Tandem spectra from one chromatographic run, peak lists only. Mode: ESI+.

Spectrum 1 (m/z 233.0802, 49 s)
M/Z|INTENSITY
215.0835|10000
117.0618|9068
214.9399|8001
168.1180|6798
205.0733|6135
170.0148|5333
125.9622|4001

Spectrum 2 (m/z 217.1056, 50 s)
M/Z|INTENSITY
217.1017|10000
165.0745|529
125.0938|478
150.0575|397
200.0948|376
187.0924|356

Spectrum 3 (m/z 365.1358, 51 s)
M/Z|INTENSITY
365.1409|10000
136.0765|1674
163.0814|1445
189.0378|1368
276.8776|1293
308.9259|1273
229.0029|1160
243.1062|1160
218.0852|1083
342.9972|1064
82.0267|1027
359.8681|1027
251.1306|1008
358.8783|931
205.0929|875
340.2089|723
202.0737|646
340.1538|627

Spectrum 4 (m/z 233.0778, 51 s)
M/Z|INTENSITY
199.0900|10000
214.1304|9850
99.0347|9383
117.0580|9383

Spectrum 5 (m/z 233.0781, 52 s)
M/Z|INTENSITY
233.0805|10000
233.1125|2034
233.0324|1826
232.9992|1702

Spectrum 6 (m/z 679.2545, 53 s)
M/Z|INTENSITY
365.1389|10000
337.1077|3845
366.1424|1753
339.1128|935
338.0975|779
365.8132|750
483.1522|721
338.1228|692
493.0720|526
365.0131|506

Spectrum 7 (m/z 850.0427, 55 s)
M/Z|INTENSITY
808.0059|10000
807.9534|5283
850.0536|3328
809.0049|2162
807.8287|2068
175.9803|1522
563.9741|1316
403.9371|1278
616.9617|1278
431.9592|1184
274.9391|1165
408.9222|1165
543.9622|1053
612.8035|1053
678.9141|1053
533.9977|1015
808.9532|996
248.9005|959

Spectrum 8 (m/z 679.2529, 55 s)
M/Z|INTENSITY
365.1364|10000
337.1084|5918
366.1400|2959
338.0865|1647
337.0522|1331
242.9697|1173
338.1135|1033
366.0972|1033
597.9083|963
336.9645|928
337.0094|928
361.1859|876
367.1455|840
338.0522|823
365.0502|578
367.1053|438

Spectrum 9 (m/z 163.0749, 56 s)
M/Z|INTENSITY
105.0367|10000
105.0263|6841
123.0349|3608

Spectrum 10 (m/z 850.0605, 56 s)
M/Z|INTENSITY
808.0048|10000
850.0544|5522
807.8814|2856
809.0148|2856
675.9667|2534
248.8953|2343
807.6774|1981
810.0201|1714
227.9251|1600
245.9196|1581
471.9731|1448
296.9840|1257
451.9626|1200
655.9889|1162
482.8858|1105
349.9756|1086
175.9907|1067
347.9958|1067

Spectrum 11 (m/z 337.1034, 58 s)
M/Z|INTENSITY
337.0991|10000
275.0631|122
311.8986|96

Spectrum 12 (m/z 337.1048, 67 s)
M/Z|INTENSITY
337.1003|10000
263.2470|386
95.0893|367
153.9052|311

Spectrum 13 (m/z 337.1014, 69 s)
M/Z|INTENSITY
337.1049|10000
333.6997|187

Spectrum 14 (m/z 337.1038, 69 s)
M/Z|INTENSITY
183.0551|10000
331.2194|8607
335.1439|6512

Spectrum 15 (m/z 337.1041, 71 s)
M/Z|INTENSITY
337.1041|10000
337.0627|2181
337.0240|971
336.9940|580
336.9262|504

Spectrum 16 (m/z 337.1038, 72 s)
M/Z|INTENSITY
337.0995|10000
152.1236|1033
96.0532|660
313.1835|617
335.1237|416
209.0834|287

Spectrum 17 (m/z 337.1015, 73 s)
M/Z|INTENSITY
126.0475|10000

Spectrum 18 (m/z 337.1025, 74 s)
M/Z|INTENSITY
337.1010|10000
192.8897|389

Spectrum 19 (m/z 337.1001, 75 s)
M/Z|INTENSITY
337.1046|10000
335.1451|650

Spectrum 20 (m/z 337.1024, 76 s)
M/Z|INTENSITY
337.1058|10000
153.0121|1158

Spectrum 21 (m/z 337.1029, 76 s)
M/Z|INTENSITY
337.1055|10000
166.9936|846

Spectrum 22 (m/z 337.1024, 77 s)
M/Z|INTENSITY
337.1015|10000
268.1350|1078

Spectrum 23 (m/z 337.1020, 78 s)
M/Z|INTENSITY
337.0974|10000
196.0829|769
270.0932|714
314.1348|677
335.2581|641

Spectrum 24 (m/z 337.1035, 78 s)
M/Z|INTENSITY
331.3892|10000
127.1188|7166
253.0264|7000

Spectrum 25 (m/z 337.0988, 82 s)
M/Z|INTENSITY
119.3903|10000

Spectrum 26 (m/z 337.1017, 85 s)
M/Z|INTENSITY
337.1099|10000
337.0877|7056
337.0459|2045
336.2278|900

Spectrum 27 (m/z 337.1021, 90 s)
M/Z|INTENSITY
337.1037|10000
315.0512|637

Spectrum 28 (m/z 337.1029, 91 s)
M/Z|INTENSITY
337.1065|10000
337.0545|921
337.2299|814
337.1616|514

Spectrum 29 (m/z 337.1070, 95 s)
M/Z|INTENSITY
337.1101|10000
337.0591|3521
337.0382|2678

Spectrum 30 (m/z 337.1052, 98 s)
M/Z|INTENSITY
246.7523|10000

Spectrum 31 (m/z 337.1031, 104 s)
M/Z|INTENSITY
337.1008|10000
337.0676|2490
337.0098|701

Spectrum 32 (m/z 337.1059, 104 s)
M/Z|INTENSITY
337.1071|10000
109.9451|1404

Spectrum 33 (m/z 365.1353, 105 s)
M/Z|INTENSITY
261.1493|10000
275.1053|3750

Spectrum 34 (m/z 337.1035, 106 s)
M/Z|INTENSITY
337.1017|10000
130.0034|676
335.1811|267

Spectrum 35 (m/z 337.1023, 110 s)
M/Z|INTENSITY
337.1030|10000
256.9502|1709

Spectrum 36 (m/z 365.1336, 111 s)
M/Z|INTENSITY
365.1293|10000
286.1078|1771
363.2076|1260
245.0897|551

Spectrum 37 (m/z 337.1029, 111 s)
M/Z|INTENSITY
337.1015|10000
178.0048|2186
317.1095|1516
231.1502|1342

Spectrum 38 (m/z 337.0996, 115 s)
M/Z|INTENSITY
337.1006|10000
232.1392|1973

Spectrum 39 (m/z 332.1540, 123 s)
M/Z|INTENSITY
149.0532|10000
235.0449|2751
168.0743|1970
149.0321|1934
256.1610|1747
151.0353|1301
314.1546|930
332.1514|930
178.9748|409

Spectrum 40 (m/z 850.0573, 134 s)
M/Z|INTENSITY
808.0069|10000
807.9565|3904
809.0004|2773
317.8882|2261
310.9622|1986
256.9646|1849
807.8745|1849
529.1025|1781
297.9216|1747
655.9891|1678
675.9270|1678
449.9551|1644
422.0098|1576
462.1309|1576
574.0006|1541
616.1057|1506
245.9168|1335
583.9976|1335

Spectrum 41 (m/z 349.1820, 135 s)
M/Z|INTENSITY
349.1788|10000
185.0797|3264
186.0814|909
155.0584|422
211.0740|393
153.0556|346
235.0819|328
164.0716|322
151.0992|311
179.0390|305
275.0939|240
300.9784|205
312.1189|199
269.1152|158

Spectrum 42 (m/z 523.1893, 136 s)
M/Z|INTENSITY
337.0981|10000
338.0932|2759
271.1178|1925
169.0833|1466
197.0743|1322
211.1797|1207
256.1078|1207
165.0566|1063
316.9921|1035
185.0871|977
393.1139|977
451.0451|920
490.1102|891
249.0401|804
337.1705|747
209.0793|632

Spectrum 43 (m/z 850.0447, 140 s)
M/Z|INTENSITY
807.9937|10000
675.9793|6792
248.9109|3965
808.9890|2275
247.9151|2173
339.8913|2137
653.1620|2137
807.8604|2103
469.9413|2035
319.0473|1931
809.0629|1931
181.0167|1897
359.0257|1897
265.0016|1862
177.9780|1793
291.0997|1724
451.9717|1724
508.1529|1655

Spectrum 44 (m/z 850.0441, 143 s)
M/Z|INTENSITY
808.0110|10000
850.0356|4189
808.9482|3201
565.1468|2727
675.9247|2649
809.0167|2372
695.9887|2332
563.9954|2174
233.8947|2095
451.9334|2095
253.0227|2056
535.1859|1976
676.9670|1937
723.2695|1858
258.9479|1740
563.9380|1740
677.0090|1740
247.0044|1660

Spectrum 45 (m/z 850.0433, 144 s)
M/Z|INTENSITY
807.9969|10000
288.1878|2091
371.9453|1932
807.9042|1909
675.9497|1682
543.9592|1614
409.0823|1569
808.9920|1569
299.8633|1477
215.0776|1432
207.0758|1409
340.9242|1387
417.0851|1364
807.8171|1364
319.9286|1250
201.0015|1136
527.0008|1091
677.9380|1091

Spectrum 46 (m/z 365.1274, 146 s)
M/Z|INTENSITY
277.0680|10000
118.1568|9320
194.0861|9149
210.1335|8474
289.1339|8474
243.0873|7794
181.0238|7118
349.1196|6781
363.1710|6438
363.2738|6438
349.1707|5592
363.1566|4574

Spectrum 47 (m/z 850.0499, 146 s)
M/Z|INTENSITY
807.9995|10000
807.9357|4250
850.0492|2423
808.9879|1769
319.9258|1250
273.1055|1154
675.9752|1154
461.0795|1135
234.9297|1096
431.9775|1077
550.9958|1058
563.9869|1058
655.9867|1058
262.0707|961
388.9519|942
254.9748|923
230.9195|904
549.1855|884

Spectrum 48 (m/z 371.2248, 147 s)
M/Z|INTENSITY
177.1122|10000
133.0893|6920
89.0605|4042
221.1363|1932
265.1518|1834
327.1864|1577
122.8984|1420
353.2188|1360
134.0866|1302
245.1225|1085
267.1702|1025
283.1750|966
239.1400|848
135.1064|808
240.0541|769
336.1680|710
187.1031|671
178.1097|473

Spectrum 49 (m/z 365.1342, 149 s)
M/Z|INTENSITY
365.1305|10000
251.1269|1571
285.0630|1371
187.0628|1200
347.1473|1200
338.9984|743
243.0766|685
319.1445|657

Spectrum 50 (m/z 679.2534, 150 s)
M/Z|INTENSITY
365.1336|10000
337.0998|4780
366.1328|2142
365.0778|1915
366.0855|1086
367.1461|1071
231.0974|1025
338.1120|995
441.1410|980
444.0096|980
255.0896|890
367.0851|875
316.1096|845
339.1522|800
353.1239|709
246.1030|679
531.2094|649
328.1288|603

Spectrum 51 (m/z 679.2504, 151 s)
M/Z|INTENSITY
365.1418|10000
337.1123|6079
366.1416|1615
367.1509|1395
181.0473|1086
338.0749|1042
307.0646|851
319.1011|720
287.1152|705
366.0962|705
446.1649|690
250.1233|676
359.1831|676
337.1517|646
448.0454|632
339.1145|617
598.9513|617
338.1061|558

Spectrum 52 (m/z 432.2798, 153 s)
M/Z|INTENSITY
415.2502|10000
432.2741|6099
416.2443|2424
416.2069|1133
89.0623|1120
199.1204|1054
279.0902|975
177.1117|856
133.0927|790
360.1032|778
387.1235|778
134.0894|712
265.1465|672
184.1129|646
327.1953|646
221.1107|606
303.0828|606
283.1715|580

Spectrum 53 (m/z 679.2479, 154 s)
M/Z|INTENSITY
365.1217|10000
337.1021|6431
366.0773|1602
366.1371|1517
365.0521|1138
285.0634|1025
343.0665|969
485.2124|927
261.9621|815
410.9405|745
205.1129|688
395.2359|674
338.1085|660
531.1781|646
366.0338|632
399.1340|618
646.8984|590
180.0024|576

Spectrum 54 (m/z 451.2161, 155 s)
M/Z|INTENSITY
451.2121|10000
393.2065|1591
281.1128|1206
347.1502|790
230.0985|779
258.1304|726
280.0981|704
161.0993|640
435.2151|640
449.2147|619
449.0754|587
280.1214|576
209.1509|565
343.0698|512
449.2657|512
327.1949|502
233.1219|459
432.1696|459

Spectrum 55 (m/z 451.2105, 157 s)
M/Z|INTENSITY
155.0661|10000
173.1254|9597
213.1118|9055
391.1871|7975
393.1775|7703
181.0523|7301
311.0526|6758
271.0995|6352
265.0745|6216
115.0212|5271
211.0682|5000
284.1294|5000
361.1645|5000
247.0594|4191
435.1976|3784
259.0776|3650
296.1439|2299

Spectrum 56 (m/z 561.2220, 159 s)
M/Z|INTENSITY
387.1290|10000
249.0579|2450
213.0416|1615
388.1393|1508
231.0460|1185
387.0571|1036
405.1256|888
389.1361|734
561.2200|538
277.0795|511
221.0614|464
212.9996|457
197.1202|444
431.1668|431
277.1136|410
283.0369|404

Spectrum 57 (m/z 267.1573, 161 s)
M/Z|INTENSITY
249.1109|10000
219.0985|1005
249.0393|923
250.0889|740
250.1436|704
132.0864|676
106.0378|603
201.0871|539
185.0546|521
173.1032|493
188.0793|493
161.0839|457
243.0580|457
203.0677|430
187.0634|421
207.0856|411
157.0422|402
213.1319|402

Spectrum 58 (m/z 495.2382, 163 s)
M/Z|INTENSITY
495.2355|10000
400.0962|1683
313.1021|1659
181.0846|1537
181.0316|1488
227.0611|1342
337.1135|1293
277.1265|1268
342.0682|1268
136.9902|1219
161.0877|1219
325.0636|1219
268.0963|1195
261.1306|1171
313.0771|1171
337.1664|1171
169.0421|1146
365.1491|1122

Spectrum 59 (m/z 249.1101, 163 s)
M/Z|INTENSITY
249.1080|10000
231.0916|978
231.1246|910
206.9581|871
187.0654|793
213.1177|763
159.0811|734
184.8628|568
203.1370|518
90.0536|509
158.0719|489
205.0905|489
123.1182|450
147.0309|450
204.0727|450
167.1059|381
169.0625|381
188.0959|381

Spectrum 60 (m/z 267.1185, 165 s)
M/Z|INTENSITY
249.1181|10000
139.0800|6167
251.1468|5745
191.0964|5082
162.1430|4499
221.1170|3831
159.0607|3500
225.0181|2749
265.0914|2083

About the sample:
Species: Homo sapiens
Acquired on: maXis
Preparation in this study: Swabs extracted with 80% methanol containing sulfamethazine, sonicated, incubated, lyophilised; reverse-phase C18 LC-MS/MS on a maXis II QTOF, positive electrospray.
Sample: extract: 80% methanol; method: reverse phase C18, positive ESI, maXis II; material: skin swab; treatment: decomposition of donor body outdoors; clinical group: deceased
Project: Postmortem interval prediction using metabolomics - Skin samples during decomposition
